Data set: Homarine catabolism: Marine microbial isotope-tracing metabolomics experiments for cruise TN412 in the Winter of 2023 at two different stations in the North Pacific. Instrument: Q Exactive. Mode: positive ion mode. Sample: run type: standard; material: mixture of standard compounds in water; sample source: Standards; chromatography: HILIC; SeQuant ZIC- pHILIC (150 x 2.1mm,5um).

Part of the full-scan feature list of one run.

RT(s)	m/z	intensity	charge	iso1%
560	315.158	4.6e4	-	-
560	297.049	4.5e4	-	-
560	158.154	3.9e4	-	-
560	329.280	3.5e4	-	-
560	368.098	3.5e4	-	-
560	160.023	3.3e4	-	-
561	233.075	6.0e4	-	-
561	284.197	4.8e4	-	-
561	219.047	3.2e4	-	-
562	113.110	1.4e5	-	-
562	420.186	6.6e4	-	-
562	193.134	4.5e4	-	-
562	226.053	3.5e4	-	-
563	232.041	7.8e4	-	-
563	298.013	6.5e4	-	-
563	324.077	5.6e4	-	-
563	166.975	5.2e4	-	-
563	112.051	4.1e4	-	-
563	383.218	3.6e4	-	-
563	114.128	3.3e4	-	-
563	232.155	2.6e4	-	-
564	313.089	2.6e5	-	-
564	144.102	2.3e5	-	-
564	171.065	9.4e4	-	-
564	364.197	4.4e4	-	-
564	362.023	3.8e4	-	-
564	353.936	3.8e4	-	-
564	405.200	3.3e4	-	-
564	227.937	3.3e4	-	-
564	248.170	3.3e4	-	-
565	112.175	4.0e4	-	-
565	230.248	2.9e4	-	-
565	101.060	2.9e4	-	-
566	354.099	3.6e4	-	-
566	115.095	3.1e4	-	-
567	211.058	3.9e4	-	-
567	290.269	3.6e4	-	-
567	126.053	3.3e4	-	-
567	394.171	2.5e4	-	-
568	308.134	3.0e5	1	18
568	189.076	2.7e5	1	10
568	146.081	2.3e5	-	-
568	336.165	2.3e5	1	23
568	340.882	6.9e4	-	-
568	103.039	6.1e4	-	-
568	341.104	4.6e4	-	-
568	259.148	4.4e4	-	-
568	340.348	3.3e4	-	-
569	70.066	1.2e5	-	-
569	122.081	6.3e4	-	-
569	349.161	4.6e4	-	-
570	314.093	3.4e4	-	-
571	105.055	1.1e5	-	-
571	279.159	3.3e4	-	-
572	109.076	2.9e5	-	-
572	84.045	2.8e5	-	-
572	108.056	2.6e5	-	-
572	100.040	2.3e5	-	-
572	207.124	2.3e5	-	-
572	87.056	2.2e5	-	-
572	129.066	2.1e5	-	-
572	176.093	2.1e5	-	-
572	195.088	1.9e5	-	-
572	195.124	1.6e5	-	-
572	138.055	1.5e5	-	-
572	234.135	1.3e5	-	-
572	135.067	1.2e5	-	-
572	236.113	1.0e5	-	-
572	235.118	1.0e5	-	-
572	233.113	1.0e5	-	-
572	69.045	1.0e5	-	-
572	222.098	9.1e4	-	-
572	132.102	8.5e4	-	-
572	252.144	8.1e4	-	-
572	91.051	7.5e4	-	-
572	217.108	7.1e4	-	-
572	128.071	7.0e4	-	-
572	88.051	6.9e4	-	-
572	72.045	6.5e4	-	-
572	137.984	6.4e4	-	-
572	230.140	6.0e4	-	-
572	170.129	6.0e4	-	-
572	296.918	5.3e4	-	-
572	60.058	5.2e4	-	-
572	318.900	5.1e4	-	-
572	129.957	5.1e4	-	-
572	268.893	4.9e4	-	-
572	239.150	4.8e4	-	-
572	158.081	4.4e4	-	-
572	96.045	4.3e4	-	-
572	106.087	1.2e5	-	-
572	316.188	5.0e4	-	-
572	284.927	3.7e4	-	-
573	280.176	2.1e5	1	16
573	113.110	1.3e5	-	-
573	144.928	4.4e4	-	-
573	95.019	3.5e4	-	-
573	399.109	3.3e4	-	-
573	155.107	2.8e4	-	-
574	127.074	1.9e5	-	-
574	292.908	1.4e5	-	-
574	241.003	4.0e4	-	-
574	60.058	2.8e4	-	-
575	380.875	3.1e4	-	-
576	95.044	4.9e4	-	-
576	216.095	4.7e4	-	-
576	398.873	3.3e4	-	-
577	112.421	3.2e4	-	-
578	117.068	8.8e4	-	-
578	400.244	5.4e4	-	-
578	172.097	2.6e4	-	-
579	223.096	4.2e4	-	-
579	180.045	3.2e4	-	-
579	340.029	3.1e4	-	-
579	116.137	3.1e4	-	-
580	358.880	7.8e4	-	-
580	200.027	4.9e4	-	-
580	218.025	4.2e4	-	-
580	256.166	2.9e4	-	-
581	117.068	1.4e5	-	-
581	481.115	1.4e5	-	-
581	327.159	9.3e4	-	-
581	283.997	4.6e4	-	-
581	68.050	4.6e4	-	-
581	187.144	3.9e4	-	-
581	138.053	3.8e4	-	-
581	220.093	3.0e4	-	-
582	424.104	2.3e5	-	-
582	160.035	5.9e4	-	-
582	265.999	3.4e4	-	-
583	411.109	1.7e5	-	-
583	383.217	4.0e4	-	-
583	91.042	3.8e4	-	-
583	60.058	3.3e4	-	-
584	109.102	3.6e4	-	-
584	163.075	3.2e4	-	-
585	123.007	3.0e4	-	-
585	350.007	4.0e4	-	-
586	354.099	4.9e4	-	-
586	204.063	3.4e4	-	-
586	248.170	3.3e4	-	-
586	72.045	3.1e4	-	-
586	95.019	2.7e4	-	-
587	248.027	1.4e5	-	-
587	313.143	4.5e4	-	-
587	432.061	4.0e4	-	-
587	306.081	3.4e4	-	-
587	227.164	3.1e4	-	-
587	112.062	2.9e4	-	-
588	113.110	1.3e5	-	-
588	128.107	5.9e4	-	-
588	109.065	2.9e4	-	-
588	153.139	2.9e4	-	-
589	147.044	2.4e5	1	14
589	284.036	7.7e4	-	-
589	315.158	5.1e4	-	-
589	103.055	3.1e4	-	-
590	95.050	2.7e5	-	-
590	226.045	1.5e5	-	-
590	121.065	7.3e4	-	-
590	286.104	3.0e4	-	-
590	108.081	2.7e4	-	-
591	114.128	4.0e4	-	-
591	255.069	3.5e4	-	-
591	111.805	3.3e4	-	-
592	227.079	1.4e5	-	-
592	247.176	1.1e5	-	-
592	377.239	7.7e4	-	-
592	112.076	5.8e4	-	-
592	124.048	4.8e4	-	-
592	147.113	4.2e4	-	-
592	150.027	3.5e4	-	-
592	315.301	3.2e4	-	-
592	339.051	2.7e4	-	-
593	190.121	2.2e5	-	-
593	399.222	1.4e5	-	-
593	422.193	1.1e5	-	-
593	252.119	6.0e4	-	-
593	67.055	5.8e4	-	-
593	273.080	4.8e4	-	-
593	383.400	4.3e4	-	-
593	223.096	3.7e4	-	-
593	189.800	2.6e4	-	-
594	143.118	1.9e5	-	-
594	156.138	5.2e4	-	-
594	158.081	2.8e4	-	-
595	233.087	1.8e5	-	-
595	113.109	1.2e5	-	-
595	290.269	3.8e4	-	-
595	439.104	3.8e4	-	-
595	256.059	3.7e4	-	-
595	400.211	3.6e4	-	-
595	339.039	2.6e4	-	-
596	254.100	5.8e4	-	-
596	165.071	3.1e4	-	-
596	98.985	3.0e4	-	-
596	121.973	2.7e4	-	-
597	274.274	5.0e4	-	-
597	174.076	3.5e4	-	-
597	226.180	3.4e4	-	-
